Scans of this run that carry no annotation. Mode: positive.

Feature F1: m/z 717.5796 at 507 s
large (above 33% of base peak) at m/z 715.522,445.316,158.969,716.021,713.503,377.245,647.495,715.044,391.241,445.255,522.787,489.340,488.354,715.373.

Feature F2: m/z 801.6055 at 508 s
large (above 33% of base peak) at m/z 799.534,545.346,226.950,517.274,799.596,547.356,158.961,562.400,798.578,730.155,781.189,487.300,531.327,607.382.

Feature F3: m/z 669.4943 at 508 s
large (above 33% of base peak) at m/z 640.445,417.232,666.542,361.240,667.473,601.429,667.948,415.208,665.517,666.506,640.945,226.948,648.121,347.229.

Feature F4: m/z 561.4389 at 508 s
large (above 33% of base peak) at m/z 559.400,275.126,559.515,558.435,140.078,273.185,427.012,175.116,303.185,93.068,332.222,215.202,303.148,284.723.

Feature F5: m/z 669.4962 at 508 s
large (above 33% of base peak) at m/z 667.472,361.230,667.130,638.967,647.467,666.515,603.463,385.201,666.429,640.442,401.234,255.114,640.947,317.172.

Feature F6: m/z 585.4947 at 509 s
large (above 33% of base peak) at m/z 317.172,583.452,318.178.
medium (8-33%) at m/z 301.138,226.952,315.152,387.280,303.207,160.994,301.176,583.879,449.204,212.191,270.291.

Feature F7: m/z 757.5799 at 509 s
large (above 33% of base peak) at m/z 501.286,503.290,401.226,200.957,345.199,755.555,403.235,265.960,485.287,354.281,402.254,691.470,238.134,507.384.

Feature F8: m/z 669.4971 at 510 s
large (above 33% of base peak) at m/z 667.455,640.445,667.488,417.230,361.238,667.970,666.451,265.974.
medium (8-33%) at m/z 640.938,311.290,255.118,387.217,604.446,666.498.

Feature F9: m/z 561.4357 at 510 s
large (above 33% of base peak) at m/z 559.402.
medium (8-33%) at m/z 279.158,103.015,165.090,486.853,357.138,559.878,359.876,255.204,329.156,458.946,191.225,454.123,107.081.

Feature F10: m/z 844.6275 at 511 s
large (above 33% of base peak) at m/z 842.576,841.581.
medium (8-33%) at m/z 294.947,561.418,265.965,841.675,842.798,226.954,430.899,808.008,419.245,832.352,531.320,317.177.

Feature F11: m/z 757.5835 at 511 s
large (above 33% of base peak) at m/z 755.563,158.962,226.953,401.234,670.467,475.297,755.996,687.464,755.515,365.207,731.016,324.869,461.316,171.105.

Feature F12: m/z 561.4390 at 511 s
large (above 33% of base peak) at m/z 559.430,559.392,157.102,249.109,559.500,461.083,543.412,319.231,113.074,173.150,269.278,495.363,558.394,240.245.

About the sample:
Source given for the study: LapTop
Instrument: maXis
Study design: 47 runs from 96-well plate positions, measured on a maXis instrument.
Study: LapTop v2
